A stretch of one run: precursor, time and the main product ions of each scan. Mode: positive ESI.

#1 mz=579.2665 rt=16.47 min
mass=577.307, height=1000
mass=226.898, height=960
mass=560.379, height=751
mass=393.997, height=721
mass=447.241, height=606
mass=526.334, height=583
mass=278.116, height=562
mass=462.209, height=472
mass=346.866, height=461
mass=426.348, height=428
mass=404.974, height=403
mass=286.053, height=400
mass=559.366, height=392
mass=363.808, height=357
mass=307.120, height=329
mass=198.178, height=306
mass=411.053, height=242
mass=239.022, height=237
mass=534.021, height=203
mass=577.538, height=173
mass=508.990, height=149
mass=403.083, height=147

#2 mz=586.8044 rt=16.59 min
mass=530.257, height=1000
mass=474.127, height=705
mass=475.170, height=310
mass=531.230, height=235
mass=370.937, height=61
mass=334.967, height=59

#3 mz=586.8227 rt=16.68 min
mass=530.202, height=1000
mass=475.153, height=486
mass=474.190, height=350
mass=531.359, height=228
mass=371.060, height=154
mass=372.050, height=141
mass=529.211, height=93

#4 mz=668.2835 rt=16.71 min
mass=587.400, height=1000
mass=586.441, height=403
mass=455.085, height=278
mass=650.573, height=236
mass=666.350, height=232
mass=607.240, height=224
mass=314.147, height=216
mass=315.022, height=175
mass=632.584, height=121
mass=531.272, height=119
mass=549.240, height=115
mass=283.182, height=110
mass=471.084, height=102
mass=419.053, height=102
mass=588.364, height=101
mass=410.031, height=100
mass=621.240, height=92
mass=513.053, height=87
mass=534.084, height=78
mass=521.460, height=78
mass=520.772, height=74
mass=651.679, height=68

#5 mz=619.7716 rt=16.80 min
mass=437.044, height=1000
mass=343.022, height=892
mass=601.460, height=799
mass=603.243, height=765
mass=531.397, height=650
mass=603.494, height=630
mass=559.090, height=617
mass=303.055, height=598
mass=536.774, height=501
mass=435.115, height=488
mass=269.091, height=469
mass=277.166, height=439
mass=308.990, height=381
mass=600.366, height=376
mass=318.991, height=330
mass=300.804, height=260
mass=401.959, height=258
mass=577.334, height=253
mass=323.022, height=253
mass=549.585, height=250
mass=416.990, height=232
mass=253.241, height=201

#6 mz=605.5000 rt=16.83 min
mass=517.317, height=1000
mass=433.064, height=765
mass=483.282, height=755
mass=573.554, height=635
mass=466.147, height=610
mass=603.342, height=528
mass=543.726, height=514
mass=504.310, height=440
mass=254.961, height=430
mass=377.220, height=421
mass=239.084, height=400
mass=523.222, height=395
mass=569.459, height=392
mass=485.206, height=356
mass=406.272, height=303
mass=421.897, height=302
mass=324.178, height=295
mass=484.241, height=282
mass=479.022, height=265
mass=572.584, height=262
mass=314.866, height=250
mass=255.217, height=246

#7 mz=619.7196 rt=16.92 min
mass=603.188, height=1000
mass=483.147, height=698
mass=601.456, height=618
mass=593.804, height=429
mass=480.084, height=385
mass=601.175, height=340
mass=462.085, height=317
mass=268.950, height=311
mass=617.335, height=306
mass=500.210, height=285
mass=534.246, height=257
mass=435.272, height=247
mass=437.179, height=199
mass=589.178, height=199
mass=533.294, height=194
mass=444.178, height=168
mass=602.272, height=154
mass=392.897, height=140
mass=561.116, height=120
mass=448.023, height=117
mass=221.021, height=113
mass=317.146, height=110

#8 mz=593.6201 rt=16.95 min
mass=509.049, height=1000
mass=574.213, height=931
mass=448.218, height=928
mass=236.022, height=800
mass=338.366, height=759
mass=340.147, height=754
mass=478.994, height=618
mass=313.178, height=615
mass=559.303, height=541
mass=574.499, height=541
mass=346.896, height=526
mass=318.022, height=483
mass=234.959, height=479
mass=363.991, height=450
mass=392.960, height=448
mass=591.293, height=447
mass=191.209, height=439
mass=309.240, height=418
mass=422.920, height=413
mass=335.898, height=366
mass=293.178, height=363
mass=574.030, height=363

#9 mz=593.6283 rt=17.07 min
mass=574.331, height=1000
mass=546.963, height=975
mass=254.803, height=946
mass=219.022, height=908
mass=565.221, height=718
mass=282.241, height=698
mass=531.242, height=637
mass=176.834, height=621
mass=434.991, height=616
mass=547.124, height=599
mass=461.209, height=584
mass=382.928, height=582
mass=545.928, height=572
mass=591.303, height=544
mass=491.116, height=519
mass=309.115, height=486
mass=311.084, height=478
mass=525.025, height=419
mass=525.214, height=315
mass=494.052, height=304
mass=462.054, height=297
mass=448.115, height=284

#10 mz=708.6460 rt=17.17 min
mass=663.382, height=1000
mass=607.279, height=369
mass=664.386, height=303
mass=377.194, height=163
mass=608.309, height=159
mass=691.375, height=55
mass=552.146, height=54
mass=538.538, height=51

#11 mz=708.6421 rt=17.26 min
mass=663.336, height=1000
mass=607.286, height=571
mass=691.393, height=338
mass=377.087, height=297
mass=608.374, height=282
mass=663.491, height=226
mass=664.273, height=211
mass=552.128, height=165
mass=663.678, height=160
mass=378.275, height=150
mass=706.107, height=140
mass=441.815, height=124
mass=551.281, height=122
mass=702.398, height=121
mass=222.991, height=94
mass=624.334, height=93
mass=505.084, height=84
mass=398.897, height=80
mass=564.616, height=80
mass=664.464, height=69
mass=481.117, height=66
mass=688.355, height=66

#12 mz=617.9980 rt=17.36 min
mass=615.304, height=1000
mass=361.060, height=690
mass=338.990, height=624
mass=599.334, height=612
mass=310.897, height=543
mass=418.990, height=416
mass=327.066, height=410
mass=283.240, height=387
mass=516.180, height=371
mass=559.272, height=349
mass=537.117, height=237
mass=595.051, height=200
mass=335.116, height=170
mass=278.992, height=131
mass=343.080, height=101
mass=599.574, height=61

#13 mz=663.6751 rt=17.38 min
mass=551.154, height=1000
mass=607.354, height=917
mass=552.201, height=562
mass=608.308, height=327
mass=495.101, height=304
mass=336.013, height=299
mass=549.253, height=281
mass=607.578, height=134
mass=617.375, height=132
mass=496.174, height=112
mass=550.085, height=108
mass=658.928, height=103
mass=520.178, height=102
mass=481.139, height=101
mass=584.775, height=86
mass=552.403, height=86
mass=322.866, height=84
mass=551.697, height=79
mass=648.053, height=74
mass=550.433, height=68
mass=583.615, height=65
mass=448.930, height=64

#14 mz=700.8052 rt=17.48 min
mass=682.615, height=1000
mass=683.612, height=410
mass=681.606, height=123
mass=664.603, height=111
mass=680.668, height=90
mass=600.490, height=63
mass=424.151, height=61
mass=428.944, height=52
mass=429.157, height=49
mass=665.571, height=46
mass=664.877, height=42

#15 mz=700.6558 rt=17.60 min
mass=682.591, height=1000
mass=683.679, height=410
mass=646.553, height=156
mass=664.697, height=129
mass=681.637, height=88
mass=680.607, height=76
mass=680.826, height=75
mass=375.022, height=64
mass=628.401, height=63
mass=608.460, height=60
mass=600.397, height=55
mass=665.416, height=54
mass=647.522, height=47
mass=634.960, height=46
mass=662.709, height=44
mass=442.084, height=41
mass=654.369, height=41

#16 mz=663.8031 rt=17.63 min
mass=551.202, height=1000
mass=607.296, height=886
mass=552.265, height=542
mass=608.316, height=396
mass=495.158, height=328
mass=549.168, height=210
mass=496.146, height=96
mass=608.012, height=95
mass=551.742, height=92
mass=644.772, height=86
mass=606.531, height=62
mass=495.947, height=60
mass=643.433, height=55
mass=619.022, height=48
mass=647.356, height=48
mass=549.392, height=47
mass=551.469, height=43
mass=632.772, height=42
mass=616.374, height=41

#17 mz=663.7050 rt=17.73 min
mass=607.276, height=1000
mass=551.198, height=948
mass=495.138, height=271
mass=552.275, height=214
mass=496.034, height=163
mass=494.964, height=148
mass=608.183, height=112
mass=551.652, height=58
mass=618.428, height=56
mass=589.960, height=51
mass=376.054, height=42

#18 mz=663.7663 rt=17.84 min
mass=607.326, height=1000
mass=551.167, height=843
mass=608.343, height=382
mass=552.280, height=352
mass=495.076, height=241
mass=496.202, height=233
mass=449.023, height=68
mass=335.772, height=52
mass=331.397, height=47

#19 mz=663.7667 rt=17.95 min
mass=551.198, height=1000
mass=607.262, height=778
mass=552.280, height=328
mass=495.120, height=140
mass=608.273, height=135
mass=496.186, height=78
mass=608.427, height=78
mass=329.959, height=71
mass=606.866, height=68
mass=336.007, height=61
mass=645.022, height=49
mass=496.937, height=49
mass=607.779, height=48
mass=552.959, height=48
mass=625.591, height=43
mass=451.554, height=42
mass=217.928, height=42
mass=601.366, height=41

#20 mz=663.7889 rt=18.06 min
mass=607.330, height=1000
mass=551.202, height=471
mass=608.345, height=403
mass=552.207, height=336
mass=495.155, height=278
mass=496.104, height=146
mass=607.023, height=109
mass=647.366, height=93
mass=648.334, height=80
mass=271.897, height=71
mass=619.865, height=65
mass=349.808, height=63
mass=321.178, height=61
mass=337.038, height=50

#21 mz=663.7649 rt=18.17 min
mass=607.247, height=1000
mass=551.191, height=992
mass=552.218, height=318
mass=608.329, height=268
mass=496.179, height=248
mass=495.044, height=186
mass=334.032, height=150
mass=288.959, height=79
mass=217.991, height=79
mass=551.759, height=70
mass=289.959, height=70
mass=657.524, height=58
mass=549.214, height=57
mass=495.236, height=56
mass=552.657, height=55
mass=559.334, height=53
mass=606.709, height=52
mass=655.678, height=46
mass=494.584, height=45
mass=621.209, height=44
mass=181.803, height=42

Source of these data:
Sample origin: Fungi
Instrument: amaZon X
Preparation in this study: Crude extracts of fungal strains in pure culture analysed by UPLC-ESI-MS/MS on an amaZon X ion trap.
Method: UPLC-ESI-MS/MS, amaZon X
Setting: root endosphere isolate
Material: crude extract of pure fungal culture
Study: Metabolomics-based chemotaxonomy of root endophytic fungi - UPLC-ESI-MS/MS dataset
